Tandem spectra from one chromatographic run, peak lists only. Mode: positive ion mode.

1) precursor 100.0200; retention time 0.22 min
58.998 <65>, 59.999 <4>, 77.008 <50>, 78.009 <3>, 82.014 <100>, 83.014 <5>
95.019 <9>

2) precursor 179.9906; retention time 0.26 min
84.081 <3>, 133.035 <10>, 134.035 <2>, 136.076 <3>, 138.964 <5>, 145.065 <4>
151.045 <2>, 153.005 <3>, 156.050 <2>, 156.975 <59>, 157.034 <4>, 157.975 <3>
161.029 <11>, 161.980 <4>, 162.030 <3>, 163.075 <6>, 170.990 <3>, 174.985 <41>
175.986 <2>, 179.991 <100>

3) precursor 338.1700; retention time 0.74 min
58.960 <5>, 71.984 <6>, 84.081 <16>, 86.096 <6>, 107.124 <5>, 130.086 <11>
232.110 <7>, 245.192 <6>, 338.168 <100>

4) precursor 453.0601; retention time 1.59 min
53.050 <4>, 238.039 <7>, 246.008 <8>, 256.052 <7>, 264.018 <92>, 282.028 <100>
288.211 <6>, 382.209 <5>, 453.061 <30>

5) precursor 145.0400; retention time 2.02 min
84.960 <25>, 97.007 <8>, 102.970 <4>, 118.065 <6>, 121.966 <3>, 122.019 <100>

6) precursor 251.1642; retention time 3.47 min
55.055 <8>, 67.055 <29>, 69.070 <15>, 79.055 <16>, 81.034 <73>, 81.070 <42>
91.054 <28>, 93.070 <25>, 95.049 <43>, 95.085 <32>, 97.065 <9>, 105.070 <24>
107.049 <7>, 107.086 <27>, 109.065 <19>, 109.101 <26>, 119.085 <29>, 121.065 <35>
121.101 <22>, 123.080 <21>, 125.096 <20>, 131.085 <65>, 133.101 <15>, 135.080 <20>
145.101 <36>, 149.096 <8>, 173.133 <8>, 187.112 <8>, 187.148 <43>, 197.132 <14>
205.159 <35>, 207.149 <7>, 215.143 <25>, 233.117 <9>, 233.154 <79>, 251.161 <100>

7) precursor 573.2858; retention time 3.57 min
84.081 <28>, 86.097 <4>, 132.084 <100>, 260.143 <3>, 288.136 <19>, 387.206 <19>

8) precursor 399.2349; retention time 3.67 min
65.014 <2>, 70.066 <6>, 72.081 <3>, 84.081 <5>, 95.086 <4>, 121.102 <4>
162.054 <3>, 175.111 <3>, 296.301 <3>, 320.159 <3>, 320.221 <5>, 338.234 <4>
399.236 <100>

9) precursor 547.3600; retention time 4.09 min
72.081 <39>, 110.072 <53>, 125.096 <54>, 133.102 <41>, 236.150 <100>, 236.764 <46>
327.976 <44>, 428.041 <58>, 513.666 <45>

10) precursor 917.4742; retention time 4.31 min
101.081 <4>, 355.262 <31>, 356.268 <6>, 357.270 <5>, 373.274 <15>, 374.279 <15>
383.950 <5>, 393.211 <18>, 411.221 <45>, 429.230 <40>, 447.240 <39>, 509.191 <6>
527.197 <100>, 528.203 <18>, 674.529 <5>, 724.195 <5>, 854.389 <5>

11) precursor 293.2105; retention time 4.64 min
55.055 <19>, 67.054 <30>, 69.070 <19>, 71.086 <16>, 79.055 <18>, 81.070 <40>
83.086 <22>, 91.054 <17>, 93.070 <30>, 95.049 <50>, 95.085 <42>, 97.102 <14>
99.081 <18>, 105.070 <16>, 107.086 <25>, 109.101 <21>, 111.081 <12>, 119.086 <20>
121.102 <19>, 123.080 <22>, 131.086 <13>, 133.102 <17>, 135.117 <12>, 137.097 <18>
145.101 <15>, 149.097 <15>, 149.133 <12>, 151.112 <87>, 159.117 <12>, 161.097 <12>
163.112 <20>, 165.128 <12>, 168.102 <19>, 177.127 <21>, 275.201 <38>, 293.209 <100>

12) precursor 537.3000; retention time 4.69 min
67.054 <7>, 81.070 <10>, 95.085 <14>, 103.865 <7>, 104.107 <15>, 105.070 <8>
109.101 <12>, 114.944 <7>, 119.085 <7>, 125.095 <7>, 144.854 <7>, 171.117 <8>
180.233 <7>, 224.127 <7>, 239.000 <9>, 277.216 <10>, 351.048 <7>, 431.840 <8>
537.302 <100>

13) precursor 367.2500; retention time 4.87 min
67.055 <3>, 69.070 <3>, 72.081 <5>, 81.070 <4>, 83.086 <4>, 84.081 <3>
93.070 <3>, 95.086 <6>, 99.081 <5>, 105.070 <4>, 107.086 <4>, 109.101 <6>
109.114 <3>, 119.085 <3>, 121.101 <6>, 123.080 <3>, 133.101 <4>, 145.101 <5>
159.117 <10>, 161.096 <4>, 183.117 <4>, 209.195 <3>, 252.161 <4>, 332.296 <3>
349.323 <6>, 350.230 <3>, 367.246 <100>

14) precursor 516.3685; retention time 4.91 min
54.024 <4>, 81.003 <4>, 93.070 <4>, 95.086 <8>, 107.085 <7>, 109.101 <5>
126.022 <4>, 142.939 <5>, 180.199 <6>, 228.049 <6>, 341.132 <6>, 456.411 <5>
516.374 <100>

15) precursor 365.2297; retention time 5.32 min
55.055 <7>, 58.012 <5>, 67.054 <8>, 68.903 <5>, 71.086 <8>, 81.070 <11>
83.085 <8>, 91.046 <6>, 93.070 <11>, 95.085 <13>, 105.070 <7>, 107.085 <13>
109.101 <10>, 119.085 <9>, 121.101 <12>, 131.085 <10>, 159.117 <7>, 171.855 <7>
197.235 <6>, 305.212 <10>, 315.197 <8>, 347.221 <10>, 365.229 <100>

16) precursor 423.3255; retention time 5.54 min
69.070 <10>, 81.070 <35>, 83.086 <9>, 93.070 <17>, 95.086 <65>, 105.070 <27>
107.085 <40>, 109.101 <48>, 119.085 <49>, 121.101 <37>, 123.117 <17>, 131.086 <19>
133.101 <34>, 135.117 <32>, 145.102 <26>, 147.117 <35>, 149.096 <100>, 149.133 <26>
150.100 <11>, 157.102 <11>, 159.116 <35>, 161.133 <31>, 163.149 <19>, 171.117 <19>
173.133 <21>, 175.149 <27>, 177.165 <23>, 185.133 <11>, 187.148 <25>, 189.127 <49>
189.164 <21>, 201.163 <35>, 203.181 <21>, 213.164 <9>, 215.181 <19>, 227.179 <14>

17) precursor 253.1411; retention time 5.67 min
69.070 <18>, 73.909 <12>, 81.070 <22>, 82.107 <12>, 83.049 <22>, 93.070 <28>
95.085 <20>, 108.002 <15>, 147.117 <18>, 147.813 <15>, 155.086 <26>, 157.101 <16>
169.101 <19>, 197.132 <23>, 212.920 <15>, 253.141 <100>

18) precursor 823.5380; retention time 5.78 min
395.223 <9>, 413.236 <48>, 414.240 <4>, 431.247 <67>, 432.250 <5>, 449.257 <100>
450.261 <11>, 467.267 <13>

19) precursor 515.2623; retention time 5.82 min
58.931 <4>, 59.050 <5>, 81.070 <7>, 92.009 <4>, 104.107 <6>, 150.810 <4>
159.117 <6>, 173.132 <6>, 515.257 <100>

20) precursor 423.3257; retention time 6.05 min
81.070 <29>, 93.070 <27>, 95.086 <62>, 97.101 <11>, 105.070 <12>, 107.085 <34>
109.101 <51>, 119.085 <54>, 121.101 <50>, 123.117 <26>, 131.085 <10>, 133.101 <45>
135.117 <32>, 145.101 <46>, 147.117 <38>, 149.096 <75>, 149.132 <31>, 157.101 <22>
159.117 <43>, 161.132 <42>, 163.148 <26>, 173.133 <36>, 175.112 <9>, 175.148 <58>
177.164 <18>, 185.132 <22>, 187.148 <43>, 189.164 <36>, 201.164 <36>, 203.179 <19>
213.164 <10>, 215.178 <17>, 227.180 <12>, 241.194 <10>, 405.314 <24>, 423.320 <100>

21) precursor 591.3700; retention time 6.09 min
64.946 <4>, 95.086 <5>, 277.089 <51>, 347.884 <6>, 445.246 <5>, 499.333 <7>
545.386 <5>, 591.372 <100>

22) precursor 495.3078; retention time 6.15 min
86.096 <2>, 104.107 <1>, 155.009 <1>, 184.073 <17>, 495.307 <100>

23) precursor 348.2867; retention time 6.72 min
95.086 <3>, 140.836 <2>, 235.130 <2>, 283.116 <2>, 348.287 <100>

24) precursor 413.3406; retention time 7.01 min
67.055 <13>, 69.070 <12>, 81.070 <24>, 83.086 <8>, 93.070 <14>, 95.085 <41>
97.101 <6>, 107.086 <26>, 109.101 <27>, 111.117 <12>, 113.060 <6>, 119.086 <19>
121.101 <30>, 123.117 <16>, 131.086 <5>, 133.101 <18>, 135.117 <29>, 145.101 <6>
147.117 <30>, 149.133 <25>, 159.117 <17>, 161.133 <51>, 163.148 <7>, 175.148 <20>
189.163 <19>, 201.163 <16>, 203.180 <12>, 215.180 <20>, 243.212 <7>, 253.194 <30>
257.228 <16>, 271.205 <100>, 291.231 <6>, 303.231 <13>, 345.235 <6>, 413.344 <84>

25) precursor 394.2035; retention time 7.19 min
70.049 <4>, 70.065 <4>, 108.020 <4>, 123.044 <21>, 126.148 <4>, 167.993 <5>
168.007 <4>, 246.006 <4>, 256.281 <4>, 351.161 <8>, 353.175 <41>, 371.187 <100>
372.191 <6>, 394.200 <5>

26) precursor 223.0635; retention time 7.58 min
67.055 <9>, 81.070 <20>, 91.057 <9>, 93.070 <15>, 95.086 <11>, 107.086 <13>
113.963 <10>, 163.149 <12>, 209.011 <8>, 210.263 <8>, 223.064 <100>

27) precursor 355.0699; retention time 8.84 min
61.011 <10>, 73.047 <44>, 75.026 <6>, 77.005 <5>, 79.021 <12>, 91.057 <100>
93.037 <11>, 95.016 <18>, 114.073 <5>, 117.073 <12>, 131.089 <8>, 268.978 <9>
285.009 <62>, 286.010 <7>, 303.020 <8>, 331.303 <4>, 355.070 <46>

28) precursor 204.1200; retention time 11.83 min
72.937 <7>, 90.948 <3>, 112.967 <9>, 113.964 <100>, 122.071 <6>, 131.974 <39>
154.990 <7>, 163.098 <4>

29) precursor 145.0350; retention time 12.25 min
62.929 <5>, 84.960 <17>, 97.008 <9>, 102.970 <3>, 121.966 <26>, 122.019 <100>

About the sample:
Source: Mus musculus
MS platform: Q Exactive
Extract: methanol-water (1:1)
Treatment: MV
Method: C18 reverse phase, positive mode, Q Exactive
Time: pre sleep deprivation
Strain: C57BL/6N
Material: stool
Sleep: sleep deprivation
Latitude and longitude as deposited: 42.06 N, 87.67 W
Project: ONR Primary - Stool
